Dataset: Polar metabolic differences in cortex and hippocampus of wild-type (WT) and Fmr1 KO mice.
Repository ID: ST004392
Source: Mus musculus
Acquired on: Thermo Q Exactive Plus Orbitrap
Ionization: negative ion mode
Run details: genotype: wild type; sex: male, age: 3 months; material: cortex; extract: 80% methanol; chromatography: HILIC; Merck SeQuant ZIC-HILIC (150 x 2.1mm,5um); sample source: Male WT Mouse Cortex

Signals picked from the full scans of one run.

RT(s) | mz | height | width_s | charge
551 | 322.983 | 1.2e5 | 17 | 1
551 | 132.078 | 1.1e5 | 16 | -
551 | 449.070 | 7.6e4 | 17 | -
551 | 220.178 | 4.9e4 | 9 | -
551 | 459.032 | 3.9e4 | 11 | -
551 | 308.099 | 6.0e4 | 18 | -
551 | 563.068 | 4.5e4 | 24 | -
551 | 489.105 | 4.2e4 | 14 | -
552 | 620.138 | 3.7e5 | 13 | -
552 | 445.052 | 3.5e5 | 13 | -
552 | 154.011 | 3.3e5 | 16 | -
552 | 132.024 | 3.1e5 | 10 | -
552 | 186.040 | 2.7e5 | 20 | -
552 | 275.108 | 2.3e5 | 21 | -
552 | 553.048 | 1.8e5 | 16 | 1
552 | 400.971 | 1.4e5 | 11 | -
552 | 174.052 | 1.3e5 | 6 | -
552 | 417.038 | 1.3e5 | 10 | -
552 | 248.984 | 1.1e5 | 14 | -
552 | 466.002 | 8.8e4 | 22 | -
552 | 564.133 | 7.7e4 | 16 | -
552 | 131.980 | 7.5e4 | 9 | -
552 | 914.132 | 5.7e4 | 6 | -
552 | 235.170 | 5.2e4 | 14 | -
552 | 126.091 | 5.1e4 | 6 | -
552 | 83.012 | 4.7e4 | 6 | -
552 | 250.145 | 4.3e4 | 7 | -
553 | 503.058 | 1.7e5 | 16 | -
553 | 287.037 | 7.0e4 | 14 | -
553 | 382.961 | 5.3e4 | 10 | -
553 | 337.056 | 3.9e4 | 11 | -
554 | 132.035 | 2.8e5 | 11 | 1
554 | 302.028 | 2.0e5 | 10 | -
554 | 750.059 | 1.3e5 | 16 | -
554 | 364.950 | 8.1e4 | 7 | -
554 | 370.055 | 7.7e4 | 17 | -
554 | 164.071 | 7.4e4 | 16 | -
554 | 127.075 | 6.4e4 | 21 | -
554 | 195.050 | 6.3e4 | 10 | -
554 | 481.060 | 4.7e4 | 7 | -
554 | 470.047 | 4.6e4 | 16 | -
554 | 301.033 | 4.4e4 | 10 | -
554 | 110.999 | 4.4e4 | 7 | -
554 | 135.044 | 3.7e4 | 11 | -
554 | 547.084 | 1.7e5 | 10 | -
554 | 615.146 | 8.0e4 | 24 | -
554 | 494.047 | 5.2e4 | 24 | -
554 | 382.996 | 4.5e4 | 17 | -
555 | 99.007 | 3.6e5 | 9 | -
555 | 460.086 | 2.4e5 | 17 | -
555 | 401.006 | 1.5e5 | 17 | 1
555 | 256.094 | 1.0e5 | 22 | -
555 | 174.016 | 9.8e4 | 6 | -
555 | 531.051 | 9.2e4 | 14 | -
555 | 596.021 | 9.0e4 | 11 | -
555 | 684.052 | 7.2e4 | 17 | -
555 | 113.023 | 7.2e4 | 30 | -
555 | 342.008 | 6.8e4 | 13 | -
555 | 91.027 | 6.5e4 | 24 | -
555 | 81.044 | 5.2e4 | 9 | -
555 | 598.141 | 5.1e4 | 17 | -
555 | 260.078 | 4.8e4 | 20 | -
555 | 268.086 | 4.6e4 | 17 | -
555 | 276.109 | 4.0e4 | 10 | -
555 | 533.067 | 3.8e4 | 14 | -
555 | 534.983 | 6.7e4 | 14 | -
555 | 270.216 | 4.1e4 | 73 | -
557 | 205.960 | 1.8e5 | 24 | -
557 | 429.058 | 1.8e5 | 17 | 1
557 | 230.022 | 1.4e5 | 17 | -
557 | 90.970 | 9.4e4 | 31 | -
557 | 628.057 | 9.1e4 | 19 | -
557 | 280.023 | 8.7e4 | 19 | -
557 | 247.049 | 7.7e4 | 21 | -
557 | 74.992 | 7.0e4 | 24 | -
557 | 345.042 | 6.6e4 | 20 | 1
557 | 107.049 | 6.5e4 | 9 | -
557 | 169.985 | 4.9e4 | 7 | -
557 | 548.150 | 4.8e4 | 13 | -
557 | 173.118 | 4.6e4 | 17 | -
557 | 647.065 | 3.8e5 | 15 | 1
558 | 169.993 | 2.4e5 | 24 | -
558 | 325.033 | 2.0e5 | 17 | -
558 | 324.945 | 1.7e5 | 13 | -
558 | 461.047 | 1.0e5 | 12 | -
558 | 119.022 | 9.6e4 | 19 | -
558 | 402.991 | 7.6e4 | 10 | -
558 | 261.038 | 7.2e4 | 16 | -
558 | 159.102 | 6.9e4 | 40 | -
558 | 174.052 | 6.7e4 | 6 | -
558 | 154.086 | 6.1e4 | 20 | -
558 | 177.040 | 5.7e4 | 17 | -
558 | 324.011 | 5.3e4 | 13 | -
558 | 440.912 | 5.0e4 | 10 | -
558 | 78.965 | 4.8e4 | 9 | -
558 | 515.056 | 4.7e4 | 19 | -
558 | 174.025 | 4.5e4 | 7 | -
558 | 93.016 | 4.2e4 | 24 | -
558 | 552.994 | 3.1e5 | 13 | 1
558 | 380.945 | 3.0e5 | 13 | 1
558 | 345.023 | 2.3e5 | 20 | 1
558 | 228.957 | 2.2e5 | 17 | -
558 | 280.104 | 1.9e5 | 16 | -
558 | 466.982 | 5.5e4 | 11 | -
559 | 210.028 | 2.8e5 | 20 | -
559 | 172.957 | 7.3e4 | 20 | -
559 | 203.067 | 6.5e4 | 22 | -
559 | 303.536 | 4.9e4 | 13 | -
559 | 186.114 | 4.1e4 | 13 | -
559 | 146.027 | 4.0e4 | 11 | -
559 | 192.017 | 3.9e4 | 10 | -
560 | 230.114 | 1.3e5 | 15 | -
560 | 461.090 | 4.2e4 | 20 | -
561 | 103.039 | 2.4e5 | 20 | -
561 | 248.957 | 1.7e5 | 20 | -
561 | 511.037 | 9.2e4 | 12 | -
561 | 89.020 | 5.5e4 | 10 | -
561 | 185.056 | 4.5e4 | 10 | -
561 | 345.011 | 4.2e4 | 11 | -
561 | 621.085 | 3.9e4 | 14 | -
561 | 188.100 | 3.8e4 | 6 | -
561 | 317.110 | 3.7e4 | 17 | -
561 | 444.103 | 1.7e5 | 16 | 1
561 | 317.028 | 1.4e5 | 11 | -
561 | 508.987 | 3.8e4 | 11 | -
562 | 132.056 | 3.2e5 | 14 | -
562 | 122.035 | 1.4e5 | 9 | -
562 | 148.051 | 1.3e5 | 9 | -
562 | 111.019 | 1.1e5 | 26 | -
562 | 133.051 | 1.0e5 | 9 | -
562 | 149.033 | 9.2e4 | 17 | -
562 | 108.019 | 9.0e4 | 16 | -
562 | 110.035 | 9.0e4 | 10 | -
562 | 303.053 | 8.2e4 | 9 | -
562 | 671.076 | 8.1e4 | 11 | 1
562 | 150.066 | 7.4e4 | 7 | -
562 | 202.072 | 6.2e4 | 14 | -
562 | 123.055 | 5.9e4 | 24 | -
562 | 95.024 | 5.6e4 | 13 | -
562 | 175.115 | 4.6e4 | 11 | -
562 | 400.959 | 4.6e4 | 16 | -
562 | 340.974 | 4.2e4 | 10 | -
562 | 116.034 | 3.7e4 | 9 | -
564 | 80.964 | 1.0e5 | 72 | -
564 | 174.016 | 6.3e4 | 6 | -
564 | 213.078 | 6.1e4 | 40 | -
564 | 251.004 | 4.9e4 | 13 | -
564 | 363.036 | 4.2e4 | 17 | -
564 | 154.946 | 3.9e4 | 11 | -
565 | 360.016 | 2.8e5 | 14 | -
565 | 85.028 | 2.6e5 | 24 | -
565 | 258.038 | 1.6e5 | 19 | -
565 | 464.048 | 8.9e4 | 10 | -
565 | 74.031 | 6.2e4 | 17 | -
565 | 360.971 | 4.2e4 | 10 | -
567 | 101.023 | 3.6e5 | 40 | -
567 | 109.039 | 2.9e5 | 10 | -
567 | 190.017 | 2.7e5 | 26 | -
567 | 476.075 | 2.4e5 | 27 | 1
567 | 83.024 | 1.9e5 | 9 | -
567 | 121.051 | 1.4e5 | 10 | -
567 | 136.051 | 1.2e5 | 4 | -
567 | 163.062 | 1.2e5 | 9 | -
567 | 92.024 | 1.0e5 | 9 | -
567 | 229.083 | 9.4e4 | 18 | -
567 | 175.062 | 8.8e4 | 9 | -
567 | 147.066 | 8.0e4 | 4 | -
567 | 81.044 | 7.9e4 | 12 | -
567 | 140.005 | 7.2e4 | 6 | -
567 | 331.992 | 6.9e4 | 7 | -
567 | 382.550 | 5.8e4 | 21 | -
567 | 242.078 | 5.5e4 | 17 | -
567 | 110.999 | 3.9e4 | 9 | -
567 | 228.089 | 3.8e4 | 6 | -
567 | 445.123 | 3.6e4 | 13 | -
567 | 243.027 | 2.4e5 | 23 | -
567 | 413.026 | 4.7e4 | 20 | -
568 | 260.089 | 1.1e5 | 17 | -
568 | 303.013 | 1.1e5 | 10 | -
568 | 485.102 | 6.2e4 | 17 | -
568 | 369.022 | 4.8e4 | 17 | -
568 | 369.977 | 3.9e4 | 9 | -
570 | 111.008 | 1.1e5 | 40 | -
570 | 171.040 | 7.4e4 | 19 | -
570 | 165.018 | 6.6e4 | 23 | -
570 | 170.996 | 5.2e4 | 10 | -
570 | 400.990 | 4.0e4 | 12 | -
570 | 517.038 | 3.7e5 | 14 | 1
570 | 308.924 | 4.3e4 | 10 | -
571 | 379.028 | 2.5e5 | 13 | -
571 | 488.059 | 2.0e5 | 14 | 1
571 | 377.013 | 1.4e5 | 18 | -
571 | 310.010 | 1.0e5 | 9 | -
571 | 326.934 | 8.9e4 | 9 | -
571 | 189.131 | 5.2e4 | 23 | -
571 | 275.125 | 3.8e5 | 17 | 1
571 | 695.087 | 4.0e4 | 17 | -
572 | 91.029 | 1.5e5 | 16 | -
572 | 233.078 | 1.4e5 | 21 | -
572 | 120.056 | 1.4e5 | 16 | -
